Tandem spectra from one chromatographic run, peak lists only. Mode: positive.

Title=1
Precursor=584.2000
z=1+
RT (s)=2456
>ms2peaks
237.0778 <100>
238.0783 <31>
239.0744 <55>
311.0964 <6>
313.0936 <6>
$$$$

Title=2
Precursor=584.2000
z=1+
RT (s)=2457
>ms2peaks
237.0807 <17>
238.0705 <7>
239.0387 <11>
373.1201 <4>
535.1534 <100>
$$$$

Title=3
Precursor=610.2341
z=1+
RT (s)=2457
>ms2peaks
104.1068 <6>
149.0441 <14>
184.0722 <19>
221.0830 <24>
237.0776 <9>
239.0932 <15>
281.0498 <16>
285.0084 <30>
299.0602 <18>
344.9758 <5>
355.0678 <100>
400.9817 <11>
415.0318 <10>
418.9933 <6>
$$$$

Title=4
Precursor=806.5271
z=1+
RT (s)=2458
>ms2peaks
184.0163 <18>
341.2990 <8>
533.4833 <19>
589.6428 <14>
607.5428 <100>
621.5387 <35>
625.6481 <11>
665.5444 <19>
687.5997 <12>
701.5862 <9>
705.4773 <21>
719.4871 <10>
724.6173 <8>
788.6243 <56>
$$$$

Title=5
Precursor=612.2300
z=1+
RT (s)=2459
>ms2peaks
269.1450 <20>
281.1441 <10>
307.3432 <18>
355.1655 <56>
356.1158 <33>
357.0419 <100>
373.1563 <10>
533.9611 <9>
535.2542 <51>
549.2328 <12>
567.5602 <8>
579.1744 <26>
594.5632 <12>
595.3898 <12>
$$$$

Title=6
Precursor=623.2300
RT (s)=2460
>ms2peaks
184.1178 <30>
293.2162 <29>
311.2471 <21>
313.2415 <98>
367.2763 <36>
549.4350 <17>
559.5137 <16>
563.5590 <19>
564.4628 <21>
566.3549 <18>
567.3978 <83>
577.5121 <15>
604.5619 <54>
605.4601 <100>
$$$$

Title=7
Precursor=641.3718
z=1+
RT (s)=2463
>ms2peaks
194.9842 <100>
341.3737 <10>
456.4370 <10>
495.5758 <6>
517.5300 <41>
518.5194 <5>
578.6487 <13>
581.4089 <5>
596.5969 <10>
605.4648 <7>
611.6372 <5>
622.7288 <7>
623.5300 <23>
624.5253 <8>
$$$$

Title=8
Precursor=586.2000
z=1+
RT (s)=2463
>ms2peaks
237.0780 <67>
238.0786 <40>
239.0746 <100>
240.0761 <25>
241.0709 <16>
313.0944 <8>
314.0964 <3>
315.0930 <3>
$$$$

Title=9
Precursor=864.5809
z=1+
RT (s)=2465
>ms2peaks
258.0199 <33>
601.5608 <46>
607.5676 <31>
679.6038 <100>
723.7681 <11>
724.6967 <51>
763.6710 <22>
777.7487 <21>
779.6309 <27>
806.5234 <14>
828.3302 <11>
832.6351 <17>
846.5023 <55>
847.4648 <16>
$$$$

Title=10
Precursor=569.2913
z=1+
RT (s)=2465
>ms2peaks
345.0419 <20>
401.1045 <74>
457.1667 <100>
$$$$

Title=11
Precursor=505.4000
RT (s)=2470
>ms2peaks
281.2620 <17>
283.0624 <11>
352.2806 <7>
389.2847 <10>
427.2895 <7>
442.2844 <11>
447.3155 <21>
459.5368 <21>
460.4274 <100>
487.4980 <81>
488.4326 <26>
489.1811 <9>
496.7840 <7>
497.3850 <7>
$$$$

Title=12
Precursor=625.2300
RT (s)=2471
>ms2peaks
169.0792 <7>
197.1506 <6>
201.1542 <7>
265.2582 <5>
269.2447 <7>
313.2656 <21>
339.2890 <100>
341.3066 <42>
369.2629 <8>
440.4294 <7>
562.6468 <6>
580.5849 <5>
607.5538 <13>
608.4373 <6>
$$$$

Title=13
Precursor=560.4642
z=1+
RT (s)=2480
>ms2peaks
289.2216 <3>
420.2280 <3>
437.4210 <4>
461.4197 <100>
479.4465 <5>
497.1892 <9>
500.5915 <6>
502.4022 <3>
515.3384 <9>
524.3310 <5>
525.4661 <4>
542.5018 <21>
543.4034 <16>
$$$$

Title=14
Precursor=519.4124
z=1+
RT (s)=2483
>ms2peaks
195.0109 <6>
281.0934 <14>
370.8863 <6>
387.3015 <7>
393.3462 <5>
405.3658 <6>
414.9627 <15>
456.3503 <8>
461.4128 <17>
474.3702 <11>
500.5905 <100>
501.4834 <100>
502.4229 <11>
503.2328 <14>
$$$$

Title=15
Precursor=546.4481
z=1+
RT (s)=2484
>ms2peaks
361.3689 <7>
446.2176 <4>
447.3749 <100>
482.7810 <3>
483.4139 <8>
488.5062 <3>
501.3661 <5>
511.4156 <4>
528.4503 <20>
529.4413 <45>
$$$$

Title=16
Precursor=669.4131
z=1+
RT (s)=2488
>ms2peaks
369.2017 <14>
484.5747 <27>
557.4299 <12>
563.0331 <11>
564.0006 <23>
571.5645 <20>
605.5983 <13>
606.6481 <28>
611.5227 <45>
613.3525 <100>
623.3752 <9>
624.5814 <41>
651.6210 <40>
652.6976 <10>
$$$$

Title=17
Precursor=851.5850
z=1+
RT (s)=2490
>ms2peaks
102.0544 <100>
184.0721 <56>
243.9940 <44>
244.0302 <7>
284.0282 <7>
373.2048 <9>
373.7569 <6>
379.6758 <8>
437.2012 <9>
523.2657 <8>
750.4513 <14>
793.4880 <18>
819.4692 <42>
820.4877 <10>
$$$$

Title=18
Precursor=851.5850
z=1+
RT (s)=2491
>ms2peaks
324.3142 <32>
385.3085 <16>
465.2942 <3>
496.3026 <5>
566.3364 <26>
607.5647 <100>
666.6497 <3>
793.6033 <5>
806.5863 <28>
833.7004 <3>
$$$$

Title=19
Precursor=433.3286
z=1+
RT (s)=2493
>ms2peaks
99.0813 <13>
127.0928 <61>
141.0742 <72>
148.9514 <21>
210.9472 <4>
275.0569 <100>
289.0895 <94>
293.1186 <28>
307.1145 <29>
320.9943 <36>
321.9926 <4>
322.8912 <38>
415.3032 <13>
416.3024 <4>
$$$$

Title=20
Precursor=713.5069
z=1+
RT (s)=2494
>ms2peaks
154.9306 <21>
210.9342 <21>
265.2214 <30>
285.2273 <10>
303.2368 <23>
321.2455 <10>
375.2220 <45>
393.2250 <47>
401.3079 <12>
419.3313 <17>
449.2911 <26>
457.3388 <10>
475.2880 <11>
577.5715 <100>
$$$$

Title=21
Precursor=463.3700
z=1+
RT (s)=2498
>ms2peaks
85.1063 <26>
99.0758 <35>
141.0656 <58>
142.1216 <54>
155.1812 <33>
156.1345 <34>
290.2330 <68>
291.1811 <54>
304.2407 <56>
305.1958 <48>
308.2642 <30>
309.2033 <36>
351.2022 <34>
446.2307 <100>
$$$$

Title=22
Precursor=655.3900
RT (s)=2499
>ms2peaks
195.0045 <100>
341.4045 <23>
371.3323 <33>
470.4099 <35>
475.4689 <29>
483.4854 <20>
574.8074 <22>
592.6444 <33>
596.3726 <21>
597.7231 <23>
599.3876 <50>
610.6030 <38>
637.6149 <68>
638.4312 <26>
$$$$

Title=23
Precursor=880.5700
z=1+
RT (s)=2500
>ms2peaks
183.9862 <100>
185.0028 <23>
186.0561 <6>
286.9142 <3>
551.3754 <5>
569.4316 <3>
575.5019 <18>
662.3555 <3>
695.6908 <11>
793.5062 <53>
794.7120 <4>
820.6923 <6>
821.5793 <6>
862.6842 <15>
$$$$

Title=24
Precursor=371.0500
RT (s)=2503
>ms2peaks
128.9754 <13>
146.9687 <9>
194.9860 <26>
241.1620 <10>
259.1400 <37>
294.9875 <11>
311.0492 <8>
325.2142 <4>
326.2472 <4>
329.0112 <100>
353.0090 <25>
355.0901 <22>
$$$$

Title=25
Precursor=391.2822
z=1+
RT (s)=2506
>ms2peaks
113.0674 <32>
148.9858 <100>
167.0231 <17>
261.0557 <20>
279.1342 <96>
373.2018 <6>
$$$$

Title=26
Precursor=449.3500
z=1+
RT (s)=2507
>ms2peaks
99.1105 <18>
141.1071 <67>
142.1407 <61>
143.1713 <13>
148.9669 <12>
150.0349 <9>
165.0720 <8>
289.1567 <35>
290.1812 <93>
291.1667 <100>
308.2001 <21>
309.2152 <29>
404.3475 <7>
431.4495 <27>
$$$$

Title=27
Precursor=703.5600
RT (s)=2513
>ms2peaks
184.0004 <100>
184.9871 <29>
185.9688 <11>
685.5857 <18>
$$$$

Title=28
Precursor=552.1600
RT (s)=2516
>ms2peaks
237.0018 <100>
239.2773 <4>
503.1175 <25>
534.9427 <23>
$$$$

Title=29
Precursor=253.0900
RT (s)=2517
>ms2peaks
111.1409 <4>
137.1118 <5>
169.0866 <6>
177.0987 <7>
179.1396 <5>
193.0351 <13>
195.0031 <83>
197.1498 <10>
207.2478 <8>
211.0080 <83>
217.1836 <16>
225.2029 <7>
235.1559 <100>
236.1499 <5>
$$$$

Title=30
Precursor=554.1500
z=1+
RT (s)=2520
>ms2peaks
95.0844 <3>
100.1118 <5>
146.1534 <3>
237.0779 <100>
238.0786 <28>
239.0745 <58>
255.2303 <6>
$$$$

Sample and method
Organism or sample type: Mus musculus
MS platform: LTQ Orbitrap Velos
Sample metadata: time: 7 days; material: lung; method: lipidomics LC-MS/MS positive mode, LTQ Orbitrap Velos
Study: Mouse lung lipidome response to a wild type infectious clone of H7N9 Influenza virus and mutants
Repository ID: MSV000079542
